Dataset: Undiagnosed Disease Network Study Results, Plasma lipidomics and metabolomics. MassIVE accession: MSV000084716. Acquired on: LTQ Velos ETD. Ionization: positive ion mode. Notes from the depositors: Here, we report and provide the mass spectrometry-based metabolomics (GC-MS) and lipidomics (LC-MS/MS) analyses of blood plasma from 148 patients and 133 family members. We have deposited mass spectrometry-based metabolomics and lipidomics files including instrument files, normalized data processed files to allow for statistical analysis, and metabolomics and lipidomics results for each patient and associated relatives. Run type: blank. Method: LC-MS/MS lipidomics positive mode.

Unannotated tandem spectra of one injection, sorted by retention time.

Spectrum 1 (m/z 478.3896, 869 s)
strong (>30%): 461.3178 460.3180 419.1614
medium (5-30%): 478.3839 470.4941 469.7319 446.3126 443.3890 442.2806 436.0870 434.9627 433.3005 432.2578 422.3372 420.9486 420.0670 418.1021 415.2444 393.0347 391.3707 359.1599 357.1550 355.3485 346.8844 343.2377 297.2736 167.9703
weak (<5%): 438.1706 397.1192 394.0764 364.7808 358.1868 349.1712 327.1601 273.1979 154.0240

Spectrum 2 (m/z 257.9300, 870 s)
strong (>30%): 241.2432 240.1588 215.7526 198.0995 137.0712
medium (5-30%): 226.1835 223.1764 219.9359 217.8380 216.8066 211.1505 184.1640 179.2101 168.1705 165.0631 164.1780 157.0074 156.0453 152.0800 148.0030 129.0180 120.9625 108.9344 104.1105 90.0170
weak (<5%): 169.0350 145.1249 138.9842 126.0797 117.0840 114.1337 102.0299 71.0622

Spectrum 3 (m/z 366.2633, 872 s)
strong (>30%): 324.8507 321.2988 320.2953
medium (5-30%): 353.1393 349.3468 348.2121 331.3369 284.2959 276.0686 254.9450 252.2163 205.9424 204.9396 193.2194 128.1072 109.1002 107.9679 97.8531 95.0851

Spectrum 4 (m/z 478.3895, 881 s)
strong (>30%): 461.4052 460.3669 391.4202
medium (5-30%): 470.7095 469.3725 459.4433 457.4237 443.4176 442.7488 438.1138 437.1421 435.1984 433.4572 432.3736 421.0307 420.2024 419.2800 418.3253 415.1832 405.3513 397.2191 395.4238 393.9626 392.9472 390.4799 370.9121 364.8436 359.1331 358.2283 346.3433 343.2301 341.9125 325.3036 279.2741 224.0014 167.9993

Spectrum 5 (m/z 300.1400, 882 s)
strong (>30%): 283.2367 282.2629
medium (5-30%): 264.0992 258.3014 255.2198 253.2001 245.1958 240.7516 236.8631 223.1902 210.2654 199.1043 175.1033 173.0276 151.0119 123.1331 82.1016
weak (<5%): 284.1689 268.3380 259.1162 256.0419 247.2052 243.0189 195.1777 167.9988 157.1853 136.0412 72.0882

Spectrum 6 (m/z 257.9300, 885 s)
strong (>30%): 241.1891 240.1855 239.3037
medium (5-30%): 225.2562 221.2507 216.1490 214.9019 213.8471 211.2511 200.1402 197.9034 195.1709 183.0969 179.0443 171.0476 168.8191 165.1340 159.1271 158.0011 157.0380 155.1643 152.1320 138.9489 131.0940 129.0633 90.0862 69.0740
weak (<5%): 229.1832 197.0444 186.0276 173.1036 159.9503 137.0898 108.9811 107.1156 72.0221

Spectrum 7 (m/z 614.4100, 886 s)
strong (>30%): 597.3959 596.5045 415.1713
medium (5-30%): 595.6879 585.3495 584.2833 579.4156 572.1799 530.0457 529.0753 341.1579 227.1139
weak (<5%): 557.2490 556.0826 551.1792 542.4478 527.4589 509.3615 478.9390 327.2282 309.0832 176.9521

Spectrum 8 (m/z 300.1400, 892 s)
strong (>30%): 283.1883 282.2039 240.9567
medium (5-30%): 265.2431 260.0305 258.0476 254.1035 239.9853 237.1142 222.1354 216.2714 199.0256 186.0148 177.1686 172.0891 165.1187 106.0509 101.0201 95.0185
weak (<5%): 245.8735 231.8539 210.2689

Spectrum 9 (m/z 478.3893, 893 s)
strong (>30%): 461.1986 460.1374
medium (5-30%): 469.2180 467.6965 448.9488 446.3055 443.2091 441.9723 437.0881 436.2528 435.1208 433.3355 423.1678 420.1851 418.9811 417.9462 415.0663 393.0012 391.2411 358.1215 347.2145 343.2088 342.3719 194.2455 171.0267 168.0520 110.9463
weak (<5%): 420.9583 389.1870 363.0640 349.2057 329.9436 329.0094 309.1870 297.1332 152.0518

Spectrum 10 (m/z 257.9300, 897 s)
strong (>30%): 241.2222 240.2714 239.2057 223.2149 215.0789
medium (5-30%): 230.1811 227.0402 217.0843 211.2218 201.0872 199.0897 188.1287 184.0590 182.1089 177.2094 172.1211 166.1210 158.0771 149.0479 141.0309 140.0401 125.0969 123.1118 103.1006 97.0288 94.9351
weak (<5%): 199.9873 194.9387 187.0463 168.0614 166.9351 157.1525 153.1576 104.0193 89.0179 87.1167

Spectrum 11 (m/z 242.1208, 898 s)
strong (>30%): 225.0830 224.2023 199.9500 183.1852 182.1215
medium (5-30%): 223.0087 215.0555 198.1096 196.0282 195.1502 183.9897 180.1413 170.1656 169.1808 164.1310 158.1594 128.0134 126.0566 82.0600 80.9570
weak (<5%): 208.0931 172.0579 168.0869 157.0902 130.0805 101.0154 99.0163 80.0573

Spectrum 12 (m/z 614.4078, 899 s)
strong (>30%): 597.2841 596.2721 415.1240
medium (5-30%): 584.3816 579.2598 554.0829 551.0969 529.1957 341.2672 227.0714
weak (<5%): 585.4165 578.3383 572.2805 557.2457 556.3470 501.2944 357.1812 315.2949

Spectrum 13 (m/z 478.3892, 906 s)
strong (>30%): 461.3045 460.2684 418.0019 391.3078
medium (5-30%): 454.7619 446.2647 443.1975 441.9405 437.0666 423.2342 420.3176 419.1979 415.0024 404.3437 395.6640 393.0579 379.2097 366.2265 359.2439 358.1249 351.3834 343.0590 342.0243 297.2712 168.0735
weak (<5%): 436.2730 416.2780 411.1645 405.6714 394.0716 362.6941 338.0969 301.0803 215.2331 191.1509 139.1393

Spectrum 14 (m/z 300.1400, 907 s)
strong (>30%): 283.0987 282.0835
medium (5-30%): 284.3161 281.1293 259.8232 258.1077 255.1191 247.1006 242.2526 239.0233 236.1047 223.2237 219.0947 200.2000 168.0844 166.0002 156.0204 142.8368 124.0047 72.0317
weak (<5%): 272.2340 264.1639 257.3187 222.2402 210.1397 176.1540 169.9089 157.1177 151.1597 144.0684

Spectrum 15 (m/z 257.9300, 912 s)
strong (>30%): 241.1744 240.2610 229.8750
medium (5-30%): 239.2441 223.0545 216.9875 215.1081 213.0442 209.1610 199.0544 197.9871 197.1359 183.0605 142.1772 141.0038 139.0465 103.0538
weak (<5%): 220.0715 216.0768 210.1698 205.0172 187.1674 175.0876 172.9438 160.0549 159.1170 157.9390 150.0989 145.1320 136.8241 128.9294 116.0925 111.0302 109.1344

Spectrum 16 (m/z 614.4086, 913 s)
strong (>30%): 614.4009
medium (5-30%): 597.4129 415.3464
weak (<5%): 596.5906 595.8290 585.4133 584.4514 579.4562 578.3965 572.3568 568.3903 556.1935 555.1031 554.4001 552.2994 551.2112 530.0253 529.1899 479.2033 341.3093 227.2817

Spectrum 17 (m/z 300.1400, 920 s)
strong (>30%): 283.3463 282.1943 265.2520 242.2286 240.2231 215.9959
medium (5-30%): 272.1909 259.3182 257.9323 243.1542 238.2556 222.0405 211.1190 128.1106
weak (<5%): 264.2504 241.1970 212.8966 110.9760

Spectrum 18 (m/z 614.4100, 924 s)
strong (>30%): 597.4367 415.2456
medium (5-30%): 596.4016 595.7387 584.2676 579.3476 572.3414 556.2976 554.3681 551.3273 529.1072 341.1610 227.2365
weak (<5%): 578.3024 530.0488 499.5738 358.9348 300.9393

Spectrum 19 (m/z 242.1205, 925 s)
strong (>30%): 224.1640 210.1742 200.1722 183.0831 182.1233 168.2017
medium (5-30%): 221.9526 215.1224 212.1827 207.2430 189.1885 186.2173 184.9618 156.0945 154.1729 143.1718 134.0854 130.0519 124.0730 121.0400 117.1228 107.0835 97.9746 81.0894
weak (<5%): 183.9653 169.8290 149.0117 143.9819 137.0269

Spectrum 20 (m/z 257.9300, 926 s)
strong (>30%): 241.0311 240.2165 214.1199
medium (5-30%): 230.1880 229.0285 222.2337 216.9921 216.2101 215.0453 213.0538 212.1070 208.0472 201.2080 184.1945 173.9450 173.0608 164.0168 154.9925 147.0908 146.0120 141.0858 137.9888 98.9381 85.1015
weak (<5%): 239.2940 237.0228 219.1116 198.0605 153.0015 142.0966 102.9537 101.9035

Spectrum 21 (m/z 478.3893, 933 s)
strong (>30%): 461.2390 460.2205
medium (5-30%): 469.1854 444.4190 443.3415 442.3366 433.1735 423.2104 421.0324 420.2274 419.1398 418.0027 404.7822 393.1949 391.2498 357.0938 335.2822 279.2043 167.8317
weak (<5%): 463.8682 438.2310 437.0951 436.0624 415.1186 402.4155 390.3721 385.0647 378.1617 359.2701 358.1700 347.2311 311.2330 293.0797 227.1025 169.0149 138.0850

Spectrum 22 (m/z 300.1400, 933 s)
strong (>30%): 283.2907 282.2592
medium (5-30%): 272.2707 266.2002 258.1668 256.9655 245.1753 241.9433 241.0577 239.9177 227.1707 194.2195 184.1126 164.1212 146.9424 137.0718 106.1056 81.0903
weak (<5%): 290.0495 256.1925 251.0507 145.0326 124.1646 121.9270

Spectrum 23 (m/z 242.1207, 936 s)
strong (>30%): 224.2636 200.0330
medium (5-30%): 214.1007 206.1273 200.8776 199.0728 196.8625 196.1584 194.9093 189.1841 183.1105 182.0495 181.1972 168.1965 163.8333 154.1022 147.0957 132.9602 116.9328 116.0037 95.0649 80.9440
weak (<5%): 186.8816 186.0743 180.1599 111.0359 102.1249

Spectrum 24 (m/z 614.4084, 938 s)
strong (>30%): 597.4522 415.2113
medium (5-30%): 596.3772 584.4225 579.0679 572.4094 555.6265 554.6237 551.2959 530.0270 529.0336 341.2436 227.2381
weak (<5%): 595.5212 585.4254 553.6394 492.9470

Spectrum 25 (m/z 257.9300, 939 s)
strong (>30%): 241.1938 240.2596 239.2550 183.1702
medium (5-30%): 230.2145 223.1839 215.0487 214.2115 211.7597 210.1494 201.2313 198.1227 195.2237 187.1262 181.1351 174.2109 168.9733 164.1826 160.2068 158.0771 155.1957 145.1198 139.1419 135.1015 134.0423 123.9548 123.1430 121.1063 120.1391 110.0226 103.0053 102.0431
weak (<5%): 200.0699 189.2169 142.1051 62.0197

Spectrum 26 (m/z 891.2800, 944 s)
strong (>30%): 873.5570 872.6599 833.1077 806.2175 755.2345
medium (5-30%): 874.7369 865.6887 855.4354 849.9682 847.5804 845.7116 843.1451 835.4280 831.7363 830.6378 821.9200 818.3184 817.0705 807.2590 804.5428 798.1721 793.1899 779.3414 773.1094 735.4391 720.5671 705.4698 695.2183 641.0399 628.4495 605.3264 573.0399 564.5451 521.3420 457.3161 283.3563

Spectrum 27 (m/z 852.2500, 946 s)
strong (>30%): 817.1065 357.0631 355.0374
medium (5-30%): 834.2764 815.6122 767.2012 579.1065 578.3779 577.1321 521.0610 505.0558 502.9933 447.0966 445.1815 431.0676 430.2761 429.0908 373.0320 371.1127 356.0044 342.8497 340.9982 281.0254
weak (<5%): 835.2715 792.4833 789.0743 778.4750 716.2721 595.1908 446.0004 359.8385 283.0488 281.7881 269.1591 266.9149 255.2375

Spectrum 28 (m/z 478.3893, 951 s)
strong (>30%): 461.3085 460.2775
medium (5-30%): 469.3289 447.4034 446.1119 437.2419 436.3901 432.2615 420.8409 420.1539 419.2338 418.5085 417.6962 393.0966 391.2824 349.1865 343.0628 341.7993 167.9063
weak (<5%): 444.2697 435.4640 433.1764 422.1799 416.2410 394.0243 378.2985 377.0697 357.1060 347.1738 346.3996 313.1299 305.3020 297.0869 249.1682 151.0608 113.0925

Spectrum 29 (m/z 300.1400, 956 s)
strong (>30%): 283.1938 282.1574
medium (5-30%): 285.1391 270.3111 263.9571 258.3113 255.2006 254.1768 241.0592 240.1115 239.0298 232.2712 213.2204 212.2506 198.0490 167.9934 155.8930 154.1071 144.0647 113.0038 110.0241 99.0267 85.0960
weak (<5%): 205.1096 198.9612 159.0160

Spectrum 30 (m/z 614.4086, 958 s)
strong (>30%): 597.3461 415.1597
medium (5-30%): 596.4077 584.2775 579.2415 556.2014 528.9737 341.3226
weak (<5%): 595.4183 578.5225 557.0947 554.3650 529.9752 478.8709 227.2145
